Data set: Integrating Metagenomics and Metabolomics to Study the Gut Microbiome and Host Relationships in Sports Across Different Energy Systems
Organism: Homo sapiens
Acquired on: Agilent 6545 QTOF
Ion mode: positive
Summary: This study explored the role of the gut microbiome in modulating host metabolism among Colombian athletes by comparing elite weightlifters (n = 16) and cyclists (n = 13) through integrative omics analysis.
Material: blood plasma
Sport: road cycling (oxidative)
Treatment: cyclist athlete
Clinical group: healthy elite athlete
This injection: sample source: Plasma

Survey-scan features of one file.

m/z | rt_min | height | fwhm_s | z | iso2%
506.361 | 18.06 | 2.4e3 | 22 | - | -
57.944 | 18.06 | 1.6e3 | 14 | - | -
95.952 | 18.06 | 1.5e3 | 22 | - | -
901.504 | 18.06 | 1.4e3 | 16 | - | -
79.938 | 18.07 | 3.2e3 | 17 | - | -
227.201 | 18.07 | 1.7e3 | 11 | - | -
96.938 | 18.09 | 3.0e3 | 29 | - | -
101.964 | 18.09 | 1.6e3 | 8 | - | -
228.269 | 18.09 | 1.5e3 | 16 | - | -
339.163 | 18.09 | 1.4e3 | 16 | - | -
74.938 | 18.11 | 3.8e3 | 21 | - | -
905.481 | 18.11 | 2.4e3 | 34 | - | -
101.958 | 18.11 | 1.8e3 | 19 | - | -
735.569 | 18.11 | 1.5e3 | 9 | - | -
719.571 | 18.11 | 1.4e3 | 17 | - | -
91.930 | 18.11 | 1.4e3 | 8 | - | -
149.037 | 18.11 | 1.3e3 | 8 | - | -
661.530 | 18.12 | 4.4e3 | 16 | - | -
103.955 | 18.12 | 1.8e3 | 21 | - | -
542.426 | 18.12 | 1.3e3 | 10 | - | -
850.548 | 18.12 | 1.3e3 | 8 | - | -
370.356 | 18.14 | 4.5e3 | 40 | - | -
101.949 | 18.14 | 2.6e3 | 27 | - | -
77.039 | 18.14 | 2.2e3 | 23 | - | -
114.956 | 18.14 | 2.1e3 | 26 | - | -
774.564 | 18.14 | 1.7e3 | 13 | - | -
627.536 | 18.14 | 1.5e3 | 25 | - | -
303.217 | 18.14 | 1.3e3 | 11 | - | -
68.982 | 18.16 | 2.5e3 | 12 | - | -
840.487 | 18.16 | 2.2e3 | 20 | 1 | -
878.487 | 18.16 | 1.8e3 | 12 | - | -
67.998 | 18.16 | 1.7e3 | 31 | - | -
369.387 | 18.16 | 1.6e3 | 11 | - | -
852.463 | 18.16 | 1.5e3 | 8 | - | -
243.884 | 18.16 | 1.4e3 | 11 | - | -
857.497 | 18.16 | 1.4e3 | 6 | - | -
571.430 | 18.17 | 4.4e3 | 13 | 2 | -
93.956 | 18.17 | 3.8e3 | 20 | - | -
338.377 | 18.17 | 3.0e3 | 10 | - | -
75.936 | 18.17 | 1.8e3 | 17 | - | -
150.113 | 18.17 | 1.3e3 | 18 | - | -
399.257 | 18.17 | 1.2e3 | 4 | - | -
82.938 | 18.19 | 1.5e3 | 9 | - | -
520.437 | 18.19 | 1.3e3 | 4 | - | -
107.049 | 18.21 | 2.7e3 | 40 | - | -
284.295 | 18.21 | 2.5e3 | 15 | - | -
215.889 | 18.21 | 2.4e3 | 27 | - | -
141.114 | 18.21 | 1.9e3 | 24 | - | -
281.248 | 18.21 | 1.4e3 | 9 | - | -
224.129 | 18.22 | 4.7e3 | 18 | - | -
140.951 | 18.22 | 2.7e3 | 24 | - | -
619.491 | 18.22 | 2.1e3 | 10 | - | -
147.117 | 18.22 | 1.8e3 | 14 | - | -
121.040 | 18.22 | 1.6e3 | 12 | - | -
568.429 | 18.22 | 1.6e3 | 18 | - | -
95.086 | 18.22 | 1.5e3 | 21 | - | -
562.917 | 18.22 | 1.5e3 | 6 | - | -
133.930 | 18.22 | 1.4e3 | 16 | - | -
165.055 | 18.22 | 1.2e3 | 11 | - | -
84.938 | 18.24 | 3.3e3 | 33 | - | -
76.943 | 18.24 | 1.7e3 | 28 | - | -
575.467 | 18.24 | 1.6e3 | 8 | - | -
156.890 | 18.26 | 3.6e3 | 11 | - | -
98.951 | 18.26 | 2.2e3 | 20 | - | -
184.885 | 18.26 | 1.7e3 | 8 | - | -
398.762 | 18.26 | 1.2e3 | 16 | 2 | -
102.947 | 18.27 | 3.1e3 | 25 | - | -
119.087 | 18.27 | 1.4e3 | 18 | - | -
137.964 | 18.29 | 1.8e3 | 27 | - | -
194.118 | 18.30 | 4.1e3 | 39 | - | -
101.941 | 18.30 | 2.2e3 | 37 | - | -
99.935 | 18.30 | 1.5e3 | 19 | - | -
746.569 | 18.30 | 1.4e3 | 9 | - | -
99.925 | 18.32 | 3.2e3 | 26 | - | -
114.948 | 18.34 | 1.8e3 | 21 | - | -
68.943 | 18.34 | 1.7e3 | 16 | - | -
83.930 | 18.34 | 1.7e3 | 33 | - | -
121.072 | 18.34 | 1.3e3 | 21 | - | -
117.935 | 18.35 | 5.0e3 | 104 | - | -
319.195 | 18.35 | 1.3e3 | 13 | - | -
883.435 | 18.37 | 1.6e3 | 13 | - | -
885.440 | 18.37 | 1.2e3 | 17 | - | -
346.010 | 18.39 | 2.9e3 | 15 | - | -
112.100 | 18.39 | 2.3e3 | 18 | - | -
102.091 | 18.39 | 2.0e3 | 14 | - | -
90.903 | 18.39 | 1.6e3 | 15 | - | -
911.457 | 18.40 | 1.3e3 | 13 | - | -
302.020 | 18.44 | 5.4e3 | 22 | - | -
80.993 | 18.44 | 1.8e3 | 14 | - | -
549.416 | 18.45 | 1.7e3 | 22 | - | -
67.935 | 18.47 | 2.5e3 | 36 | - | -
400.937 | 18.49 | 1.8e3 | 10 | - | -
84.960 | 18.49 | 1.6e3 | 9 | - | -
903.490 | 18.49 | 1.2e3 | 18 | - | -
243.006 | 18.50 | 1.9e3 | 13 | - | -
759.623 | 18.52 | 1.3e3 | 11 | - | -
72.954 | 18.67 | 5.7e3 | 19 | - | -
73.938 | 18.70 | 2.9e3 | 13 | - | -
102.092 | 18.75 | 1.6e3 | 5 | - | -
92.947 | 18.83 | 1.2e3 | 15 | - | -
262.856 | 18.85 | 1.7e3 | 26 | - | -
406.791 | 18.87 | 2.0e3 | 37 | - | -
88.981 | 18.87 | 1.5e3 | 8 | - | -
100.947 | 18.88 | 2.6e3 | 13 | - | -
424.832 | 18.88 | 2.3e3 | 31 | - | -
451.789 | 18.90 | 3.8e3 | 40 | - | -
74.953 | 18.90 | 2.6e3 | 41 | - | -
471.794 | 18.90 | 1.9e3 | 32 | - | -
392.814 | 18.90 | 1.3e3 | 23 | - | -
128.951 | 18.92 | 8.3e3 | 70 | - | -
96.961 | 18.92 | 2.8e3 | 33 | - | -
91.948 | 18.92 | 2.0e3 | 18 | - | -
180.885 | 18.92 | 1.3e3 | 9 | - | -
363.810 | 18.93 | 1.6e3 | 13 | - | -
512.819 | 18.93 | 1.4e3 | 19 | - | -
67.935 | 18.95 | 2.0e3 | 6 | - | -
93.984 | 18.97 | 2.7e3 | 18 | - | -
361.794 | 18.97 | 2.1e3 | 64 | - | -
379.784 | 18.97 | 1.7e3 | 36 | - | -
71.962 | 18.97 | 1.3e3 | 15 | - | -
525.713 | 18.98 | 1.6e3 | 33 | - | -
597.644 | 18.98 | 1.4e3 | 29 | - | -
379.833 | 18.98 | 1.4e3 | 44 | - | -
69.934 | 19.01 | 3.4e3 | 16 | - | -
480.716 | 19.01 | 2.2e3 | 39 | - | -
109.943 | 19.01 | 1.6e3 | 13 | - | -
106.952 | 19.01 | 1.3e3 | 10 | - | -
81.946 | 19.03 | 2.9e3 | 25 | - | -
87.944 | 19.03 | 2.3e3 | 43 | - | -
89.950 | 19.03 | 2.1e3 | 82 | - | -
89.959 | 19.03 | 1.7e3 | 77 | - | -
88.959 | 19.03 | 1.6e3 | 19 | - | -
195.875 | 19.05 | 2.1e3 | 8 | - | -
55.949 | 19.05 | 1.9e3 | 61 | - | -
104.947 | 19.05 | 1.4e3 | 13 | - | -
89.966 | 19.05 | 1.2e3 | 31 | - | -
454.787 | 19.06 | 3.2e3 | 30 | - | -
105.945 | 19.06 | 2.5e3 | 30 | - | -
170.866 | 19.06 | 1.8e3 | 6 | - | -
319.794 | 19.06 | 1.4e3 | 29 | - | -
159.854 | 19.08 | 1.5e3 | 9 | - | -
71.940 | 19.10 | 7.4e3 | 92 | - | -
217.859 | 19.10 | 1.8e3 | 42 | - | -
74.945 | 19.10 | 1.6e3 | 29 | - | -
316.796 | 19.11 | 2.0e3 | 47 | - | -
87.936 | 19.11 | 1.8e3 | 19 | - | -
671.642 | 19.13 | 1.5e3 | 29 | - | -
137.964 | 19.13 | 1.5e3 | 15 | - | -
70.951 | 19.13 | 1.2e3 | 33 | - | -
100.932 | 19.15 | 3.1e3 | 69 | - | -
99.935 | 19.15 | 1.2e3 | 18 | - | -
296.806 | 19.20 | 1.5e3 | 12 | - | -
167.917 | 19.21 | 1.3e3 | 52 | - | -
307.799 | 19.23 | 1.4e3 | 53 | - | -
235.870 | 19.26 | 4.2e3 | 58 | - | -
122.964 | 19.26 | 2.9e3 | 29 | - | -
202.872 | 19.26 | 1.5e3 | 10 | - | -
364.791 | 19.26 | 1.4e3 | 51 | - | -
141.959 | 19.30 | 1.3e3 | 31 | - | -
334.836 | 19.31 | 2.6e3 | 54 | - | -
68.943 | 19.33 | 1.3e3 | 14 | - | -
97.971 | 19.33 | 1.2e3 | 25 | - | -
178.872 | 19.34 | 3.7e3 | 58 | - | -
207.875 | 19.34 | 1.2e3 | 28 | - | -
81.947 | 19.36 | 3.5e3 | 6 | - | -
98.937 | 19.36 | 1.5e3 | 6 | - | -
159.875 | 19.36 | 1.5e3 | 26 | - | -
125.927 | 19.38 | 1.3e3 | 10 | - | -
279.804 | 19.38 | 1.3e3 | 32 | - | -
88.940 | 19.39 | 4.1e3 | 15 | - | -
130.966 | 19.39 | 3.9e3 | 51 | - | -
453.726 | 19.39 | 1.3e3 | 5 | - | -
113.975 | 19.41 | 1.9e3 | 43 | - | -
177.884 | 19.41 | 1.6e3 | 58 | - | -
105.963 | 19.41 | 1.5e3 | 78 | - | -
97.965 | 19.41 | 1.3e3 | 18 | - | -
73.938 | 19.43 | 8.2e3 | 53 | - | -
90.966 | 19.43 | 6.1e3 | 34 | - | -
91.948 | 19.43 | 2.7e3 | 22 | - | -
103.940 | 19.43 | 2.5e3 | 41 | - | -
205.859 | 19.43 | 1.4e3 | 4 | - | -
179.880 | 19.44 | 6.7e3 | 36 | - | -
55.942 | 19.44 | 2.3e3 | 50 | - | -
197.890 | 19.44 | 1.9e3 | 20 | - | -
195.875 | 19.44 | 1.8e3 | 17 | - | -
247.864 | 19.44 | 1.4e3 | 24 | - | -
56.942 | 19.46 | 5.4e3 | 41 | - | -
107.950 | 19.46 | 3.1e3 | 51 | - | -
480.766 | 19.46 | 2.2e3 | 34 | - | -
312.802 | 19.46 | 2.2e3 | 20 | - | -
230.889 | 19.46 | 1.5e3 | 12 | - | -
246.891 | 19.46 | 1.3e3 | 20 | - | -
172.862 | 19.48 | 8.2e3 | 53 | - | -
88.952 | 19.48 | 7.9e3 | 35 | - | -
218.867 | 19.48 | 7.4e3 | 30 | 1 | -
71.948 | 19.48 | 4.6e3 | 73 | - | -
105.954 | 19.48 | 3.0e3 | 73 | - | -
144.867 | 19.48 | 2.5e3 | 26 | - | -
143.859 | 19.48 | 2.3e3 | 20 | - | -
82.939 | 19.48 | 2.2e3 | 25 | - | -
180.887 | 19.48 | 2.0e3 | 22 | - | -
83.940 | 19.48 | 2.0e3 | 11 | - | -
70.950 | 19.48 | 1.8e3 | 28 | - | -
178.922 | 19.48 | 1.6e3 | 28 | - | -
71.961 | 19.48 | 1.3e3 | 13 | - | -
177.864 | 19.49 | 4.6e3 | 58 | - | -
208.883 | 19.49 | 4.4e3 | 34 | - | -
91.955 | 19.49 | 4.1e3 | 50 | - | -
115.943 | 19.49 | 3.7e3 | 49 | - | -
112.956 | 19.49 | 3.3e3 | 45 | - | -
97.932 | 19.49 | 2.1e3 | 31 | - | -
244.866 | 19.49 | 2.1e3 | 17 | - | -
202.872 | 19.49 | 1.5e3 | 21 | - | -
509.719 | 19.51 | 4.4e3 | 27 | 1 | -
162.877 | 19.51 | 4.3e3 | 55 | - | -
196.883 | 19.51 | 3.7e3 | 21 | - | -
79.942 | 19.51 | 3.0e3 | 35 | - | -
188.877 | 19.51 | 2.0e3 | 21 | - | -
160.862 | 19.51 | 1.8e3 | 21 | - | -
284.807 | 19.51 | 1.6e3 | 29 | - | -
87.935 | 19.51 | 1.6e3 | 24 | - | -
507.724 | 19.51 | 1.4e3 | 18 | 1 | -
115.963 | 19.51 | 1.4e3 | 23 | - | -
453.728 | 19.51 | 1.3e3 | 17 | - | -
53.939 | 19.53 | 2.0e3 | 16 | - | -
70.958 | 19.53 | 2.0e3 | 49 | - | -
131.974 | 19.53 | 1.5e3 | 13 | - | -
496.710 | 19.53 | 1.4e3 | 16 | - | -
117.957 | 19.53 | 1.2e3 | 19 | - | -
161.870 | 19.54 | 5.5e3 | 55 | - | -
111.968 | 19.54 | 1.5e3 | 32 | - | -
251.810 | 19.56 | 2.1e3 | 32 | - | -
93.956 | 19.56 | 1.7e3 | 31 | - | -
435.719 | 19.56 | 1.5e3 | 42 | - | -
96.938 | 19.58 | 2.3e3 | 5 | - | -
86.946 | 19.58 | 1.8e3 | 25 | - | -
101.949 | 19.58 | 1.7e3 | 20 | - | -
216.872 | 19.58 | 1.6e3 | 18 | - | -
102.091 | 19.58 | 1.3e3 | 7 | - | -
98.972 | 19.58 | 1.2e3 | 36 | - | -
118.943 | 19.59 | 5.1e3 | 46 | - | -
84.946 | 19.59 | 1.4e3 | 9 | - | -
114.966 | 19.59 | 1.4e3 | 19 | - | -
100.948 | 19.61 | 5.2e3 | 38 | - | -
88.942 | 19.61 | 4.2e3 | 13 | - | -
206.917 | 19.61 | 3.3e3 | 41 | - | -
105.946 | 19.61 | 2.9e3 | 11 | - | -
91.949 | 19.61 | 2.4e3 | 4 | - | -
189.866 | 19.61 | 1.4e3 | 4 | - | -
100.956 | 19.63 | 5.2e3 | 56 | - | -
190.886 | 19.63 | 1.5e3 | 17 | - | -
230.890 | 19.64 | 1.7e3 | 24 | - | -
97.969 | 19.64 | 1.2e3 | 12 | - | -
86.937 | 19.66 | 3.5e3 | 36 | - | -
74.944 | 19.71 | 1.7e3 | 33 | - | -
90.974 | 19.74 | 2.5e3 | 43 | - | -
302.019 | 19.74 | 1.4e3 | 18 | - | -
88.942 | 19.77 | 2.7e3 | 34 | - | -
99.967 | 19.81 | 6.8e3 | 12 | - | -
90.957 | 19.81 | 3.7e3 | 44 | - | -
105.945 | 19.81 | 2.2e3 | 10 | - | -
136.908 | 19.82 | 1.6e3 | 16 | - | -
222.113 | 19.91 | 1.4e3 | 10 | - | -
99.975 | 20.02 | 2.4e3 | 38 | - | -
91.948 | 20.05 | 1.2e3 | 46 | - | -
170.914 | 20.07 | 1.3e3 | 39 | - | -
72.954 | 20.12 | 7.9e3 | 7 | - | -
67.998 | 20.14 | 1.8e3 | 11 | - | -
118.098 | 20.15 | 1.2e3 | 13 | - | -
105.945 | 20.22 | 1.7e3 | 35 | - | -
122.054 | 20.25 | 1.5e3 | 9 | - | -
96.937 | 20.29 | 1.4e3 | 8 | - | -
87.944 | 20.33 | 1.3e3 | 15 | - | -
72.946 | 20.43 | 6.4e3 | 9 | - | -
67.998 | 20.50 | 1.8e3 | 12 | - | -
86.946 | 20.50 | 1.2e3 | 9 | - | -
100.948 | 20.52 | 1.8e3 | 41 | - | -
97.008 | 20.57 | 2.6e3 | 14 | - | -
72.946 | 20.68 | 5.1e3 | 27 | - | -
100.956 | 20.70 | 2.2e3 | 24 | - | -
130.967 | 20.70 | 1.7e3 | 11 | - | -
75.973 | 20.78 | 1.3e3 | 8 | - | -
100.944 | 20.93 | 1.9e3 | 10 | - | -
87.924 | 21.06 | 2.9e3 | 14 | - | -
102.013 | 21.09 | 1.3e3 | 8 | - | -
72.946 | 21.21 | 4.5e3 | 14 | - | -
71.951 | 21.28 | 1.3e3 | 8 | - | -
140.952 | 21.28 | 1.2e3 | 20 | - | -
105.945 | 21.31 | 1.2e3 | 39 | - | -
102.013 | 21.32 | 1.6e3 | 11 | - | -
100.949 | 21.42 | 1.2e3 | 6 | - | -
102.091 | 21.44 | 1.3e3 | 7 | - | -
98.984 | 21.59 | 1.3e3 | 16 | - | -
116.972 | 21.65 | 1.2e3 | 5 | - | -
